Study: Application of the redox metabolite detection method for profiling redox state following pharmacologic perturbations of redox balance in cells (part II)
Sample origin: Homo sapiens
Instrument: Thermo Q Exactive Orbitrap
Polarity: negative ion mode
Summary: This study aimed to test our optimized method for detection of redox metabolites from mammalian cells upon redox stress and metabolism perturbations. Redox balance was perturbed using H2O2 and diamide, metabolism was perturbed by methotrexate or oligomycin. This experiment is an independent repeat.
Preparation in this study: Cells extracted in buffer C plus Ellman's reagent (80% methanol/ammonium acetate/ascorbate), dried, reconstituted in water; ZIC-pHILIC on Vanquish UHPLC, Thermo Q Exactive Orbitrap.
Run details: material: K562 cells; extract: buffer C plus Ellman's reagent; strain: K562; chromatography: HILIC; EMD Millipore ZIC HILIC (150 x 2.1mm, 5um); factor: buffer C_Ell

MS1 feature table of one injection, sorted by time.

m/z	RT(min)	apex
135.030	7.65	4.7e5
188.940	7.65	7.3e4
155.001	7.65	7.2e4
341.173	7.65	5.7e4
348.030	7.68	1.5e5
323.063	7.68	1.4e5
233.030	7.68	1.2e5
366.989	7.68	5.5e4
166.054	7.72	9.2e5
91.022	7.72	8.9e5
222.099	7.72	2.7e5
283.069	7.72	1.0e5
351.142	7.72	5.4e4
130.015	7.75	8.3e5
259.005	7.75	3.8e5
144.103	7.75	5.6e4
254.698	7.79	3.1e5
159.067	7.79	7.9e4
118.015	7.79	6.4e4
146.046	7.79	6.4e4
112.012	7.79	5.8e4
364.053	7.81	2.0e5
383.048	7.83	7.6e5
403.556	7.83	7.5e5
808.124	7.83	6.0e5
162.041	7.83	2.3e5
257.031	7.83	1.3e5
293.069	7.83	9.3e4
207.034	7.83	7.7e4
176.028	7.83	7.0e4
259.046	7.83	6.9e4
158.987	7.83	6.8e4
360.131	7.83	6.5e4
246.000	7.83	6.4e4
354.068	7.83	5.6e4
413.040	7.83	5.4e4
353.073	7.85	3.3e5
383.115	7.85	2.3e5
401.058	7.85	1.9e5
371.084	7.85	1.2e5
277.033	7.85	7.1e4
417.189	7.85	6.7e4
136.033	7.86	1.0e6
366.110	7.86	7.6e5
173.093	7.86	7.4e5
99.009	7.86	6.9e5
215.033	7.86	5.6e5
228.994	7.86	3.3e5
132.030	7.86	2.2e5
131.035	7.86	2.1e5
242.052	7.86	1.2e5
295.886	7.86	1.2e5
253.093	7.86	1.1e5
297.883	7.86	9.9e4
830.104	7.86	9.4e4
378.073	7.86	9.3e4
125.024	7.86	8.6e4
92.022	7.86	6.1e4
152.035	7.86	6.0e4
359.120	7.86	6.0e4
263.041	7.86	5.9e4
397.080	7.86	5.8e4
114.020	7.86	5.8e4
165.012	7.86	5.7e4
353.157	7.88	7.5e4
111.009	7.90	9.3e5
91.022	7.90	9.0e5
117.019	7.90	7.2e5
143.108	7.90	6.0e5
112.988	7.90	5.1e5
161.046	7.90	4.7e5
370.100	7.90	3.4e5
379.070	7.90	3.3e5
153.017	7.90	2.9e5
382.064	7.90	2.6e5
95.014	7.90	1.6e5
403.062	7.90	1.4e5
151.997	7.90	1.4e5
460.901	7.90	1.1e5
72.993	7.90	1.1e5
196.029	7.90	8.3e4
134.047	7.90	8.0e4
378.086	7.90	6.8e4
137.987	7.90	6.5e4
404.045	7.90	5.7e4
219.969	7.90	5.4e4
315.094	7.94	8.7e5
143.035	7.94	3.9e5
458.903	7.94	1.9e5
135.035	7.94	1.5e5
200.068	7.94	1.4e5
196.075	7.94	1.3e5
283.030	7.94	1.1e5
303.036	7.94	9.3e4
228.000	7.94	8.5e4
394.081	7.94	8.4e4
386.035	7.94	7.9e4
324.058	7.94	7.1e4
171.078	7.94	6.6e4
210.034	7.94	5.8e4
342.045	7.94	5.8e4
290.088	7.95	5.4e5
284.039	7.95	8.0e4
102.056	7.97	3.4e5
374.013	7.97	2.8e5
76.970	7.97	2.0e5
135.026	7.97	1.9e5
90.971	7.97	1.8e5
344.103	7.97	1.0e5
135.037	7.97	7.0e4
369.008	7.97	5.4e4
345.068	7.99	3.3e5
365.993	8.01	7.3e5
111.020	8.01	6.9e5
322.083	8.01	4.3e5
164.039	8.01	4.2e5
135.025	8.01	2.4e5
324.083	8.01	2.2e5
235.171	8.01	1.0e5
357.048	8.01	1.0e5
293.050	8.01	1.0e5
177.092	8.01	9.6e4
349.014	8.01	9.3e4
135.023	8.01	9.2e4
243.062	8.01	9.0e4
154.015	8.01	8.8e4
326.074	8.01	7.4e4
395.995	8.01	7.2e4
171.067	8.01	6.4e4
384.098	8.01	6.0e4
303.059	8.04	1.6e5
133.014	8.04	1.4e5
343.089	8.04	1.3e5
173.082	8.04	8.1e4
122.968	8.04	6.0e4
376.051	8.04	5.8e4
325.041	8.06	7.8e4
245.114	8.08	2.0e5
380.047	8.08	8.1e4
319.030	8.08	6.4e4
352.053	8.08	5.8e4
375.017	8.08	5.7e4
353.036	8.12	3.7e5
373.063	8.12	3.1e5
351.075	8.12	2.9e5
357.033	8.12	2.2e5
201.052	8.12	1.3e5
377.035	8.12	1.3e5
455.081	8.12	1.2e5
359.024	8.12	1.2e5
315.034	8.12	1.2e5
168.018	8.12	9.0e4
341.038	8.12	7.5e4
350.079	8.12	7.5e4
283.022	8.12	6.5e4
359.049	8.15	9.5e5
349.040	8.15	3.1e5
377.060	8.15	2.3e5
374.059	8.15	9.8e4
185.007	8.15	9.5e4
333.069	8.15	9.2e4
195.051	8.15	9.1e4
257.042	8.15	8.1e4
421.074	8.15	7.7e4
339.058	8.15	7.4e4
122.025	8.15	7.3e4
398.006	8.15	6.9e4
528.984	8.15	6.8e4
249.150	8.15	5.8e4
166.054	8.19	7.6e5
211.002	8.19	4.9e5
503.006	8.19	3.1e5
352.094	8.19	2.7e5
203.054	8.19	2.7e5
524.987	8.19	1.9e5
321.045	8.19	1.9e5
531.000	8.19	1.3e5
95.980	8.19	1.1e5
413.072	8.19	7.8e4
341.833	8.19	7.3e4
623.727	8.19	6.7e4
378.966	8.19	5.8e4
337.059	8.21	1.1e5
335.043	8.22	7.9e5
481.024	8.22	2.8e5
163.032	8.22	2.3e5
197.975	8.22	2.0e5
355.106	8.22	1.7e5
475.011	8.22	1.3e5
351.003	8.22	9.2e4
397.009	8.22	9.1e4
329.073	8.22	8.3e4
585.025	8.22	8.0e4
308.068	8.22	7.7e4
391.001	8.22	7.7e4
333.019	8.22	7.4e4
548.978	8.22	6.6e4
381.049	8.22	6.1e4
365.054	8.22	5.6e4
323.062	8.22	5.4e4
306.052	8.24	5.7e5
334.047	8.24	1.8e5
418.996	8.24	9.8e4
323.008	8.24	6.9e4
324.099	8.26	6.2e5
341.019	8.26	6.1e5
75.009	8.26	5.1e5
313.024	8.26	4.5e5
563.043	8.26	4.3e5
309.064	8.26	2.8e5
226.000	8.26	2.7e5
369.014	8.26	2.6e5
529.001	8.26	2.3e5
680.954	8.26	2.1e5
163.062	8.26	1.9e5
341.055	8.26	1.7e5
320.983	8.26	1.6e5
528.079	8.26	1.6e5
353.054	8.26	1.4e5
186.957	8.26	1.3e5
110.991	8.26	1.1e5
380.089	8.26	1.1e5
446.991	8.26	9.7e4
72.999	8.26	8.6e4
299.062	8.26	8.3e4
405.008	8.26	8.0e4
345.105	8.26	7.7e4
359.066	8.26	7.5e4
496.992	8.26	7.5e4
263.058	8.26	7.2e4
369.050	8.26	7.2e4
293.050	8.26	6.4e4
330.040	8.26	6.4e4
254.933	8.26	6.3e4
196.985	8.26	5.8e4
111.009	8.30	9.7e5
138.968	8.30	5.9e5
658.970	8.30	4.9e5
154.963	8.30	4.9e5
197.977	8.30	4.8e5
108.004	8.30	4.6e5
198.986	8.30	3.6e5
126.968	8.30	2.3e5
463.013	8.30	2.2e5
316.966	8.30	2.0e5
125.007	8.30	1.6e5
140.984	8.30	1.5e5
186.973	8.30	1.4e5
151.040	8.30	1.3e5
996.955	8.30	1.3e5
114.476	8.30	1.2e5
447.019	8.30	1.2e5
527.029	8.30	1.1e5
371.066	8.30	8.4e4
316.961	8.30	8.2e4
403.094	8.30	8.0e4
72.998	8.30	7.7e4
220.984	8.30	7.4e4
317.055	8.30	7.3e4
127.077	8.30	7.2e4
295.013	8.30	7.2e4
226.018	8.30	6.8e4
524.029	8.30	5.5e4
549.970	8.32	7.2e4
244.999	8.32	6.0e4
678.958	8.33	8.8e5
123.999	8.33	6.5e5
74.007	8.33	5.5e5
70.557	8.33	2.5e5
547.976	8.33	2.4e5
151.994	8.33	2.4e5
260.998	8.33	1.8e5
70.556	8.33	1.5e5
672.941	8.33	1.5e5
660.981	8.33	1.5e5
79.249	8.33	1.4e5
694.927	8.33	1.3e5
399.096	8.33	1.1e5
264.161	8.33	1.1e5
372.949	8.33	8.5e4
312.994	8.33	7.5e4
312.172	8.33	7.4e4
281.058	8.33	7.3e4
261.150	8.33	6.0e4
294.983	8.33	6.0e4
507.003	8.37	8.2e5
317.011	8.37	6.4e5
509.018	8.37	6.1e5
657.977	8.37	5.9e5
317.007	8.37	4.4e5
639.000	8.37	2.9e5
197.995	8.37	2.8e5
398.916	8.37	2.7e5
187.965	8.37	2.6e5
317.016	8.37	1.9e5
262.996	8.37	1.9e5
491.008	8.37	1.8e5
414.969	8.37	1.5e5
379.016	8.37	1.2e5
422.004	8.37	1.1e5
319.999	8.37	9.2e4
227.104	8.37	9.0e4
252.935	8.37	8.7e4
354.948	8.37	8.1e4
228.951	8.37	7.7e4
375.016	8.37	6.9e4
390.915	8.37	6.0e4
362.993	8.37	5.9e4
269.249	8.37	5.9e4
350.054	8.37	5.7e4
381.085	8.39	3.2e5
157.037	8.40	9.0e5
80.917	8.40	4.8e5
78.919	8.40	4.4e5
309.047	8.40	3.9e5
700.939	8.40	1.9e5
363.038	8.40	1.8e5
84.009	8.40	1.3e5
245.125	8.40	1.1e5
578.949	8.40	1.1e5
465.028	8.40	1.0e5
277.944	8.40	8.9e4
289.029	8.40	7.1e4
350.975	8.40	7.0e4
419.989	8.40	6.8e4
265.993	8.40	6.2e4
294.994	8.40	6.2e4
548.958	8.40	5.8e4
530.017	8.40	5.4e4
334.058	8.40	5.4e4
381.032	8.44	3.4e5
396.932	8.44	2.9e5
134.895	8.44	2.5e5
281.052	8.44	2.3e5
224.941	8.44	2.3e5
396.918	8.44	2.0e5
291.036	8.44	2.0e5
226.939	8.44	1.8e5
288.957	8.44	1.6e5
319.031	8.44	1.5e5
462.005	8.44	1.5e5
357.068	8.44	1.4e5
290.955	8.44	1.2e5
226.018	8.44	1.1e5
384.051	8.44	1.0e5
134.865	8.44	1.0e5
681.956	8.44	9.9e4
220.049	8.44	9.5e4
337.059	8.44	9.1e4
550.060	8.44	8.7e4
229.012	8.44	8.1e4
391.033	8.44	8.0e4
320.092	8.44	7.2e4
695.927	8.44	6.9e4
436.950	8.44	6.7e4
325.014	8.44	6.1e4
316.068	8.44	6.0e4
337.042	8.46	3.1e5
374.938	8.48	1.0e5
482.116	8.48	8.7e4
300.040	8.48	8.6e4
263.041	8.48	7.9e4
454.891	8.48	7.9e4
365.054	8.48	7.5e4
275.013	8.48	6.4e4
398.059	8.48	6.4e4
382.063	8.48	6.2e4
161.009	8.51	9.0e5
144.007	8.51	8.9e5
214.997	8.51	5.4e5
182.988	8.51	4.7e5
258.982	8.51	4.5e5
124.988	8.51	3.5e5
70.946	8.51	2.9e5
196.986	8.51	2.2e5
132.868	8.51	2.0e5
127.004	8.51	1.9e5
247.040	8.51	1.7e5
328.169	8.51	1.5e5
164.836	8.51	1.5e5
593.942	8.51	1.3e5
271.023	8.51	1.3e5
333.064	8.51	1.3e5
326.188	8.51	1.2e5
222.992	8.51	1.2e5
376.935	8.51	9.6e4
91.774	8.51	9.2e4
297.153	8.51	9.2e4
196.065	8.51	9.0e4
552.983	8.51	8.2e4
350.079	8.51	7.2e4
546.958	8.53	3.4e5
246.047	8.53	8.5e4
94.925	8.55	9.9e5
326.065	8.55	9.6e5
245.007	8.55	8.7e5
88.004	8.55	8.5e5
130.023	8.55	7.4e5
83.014	8.55	6.7e5
130.889	8.55	6.3e5
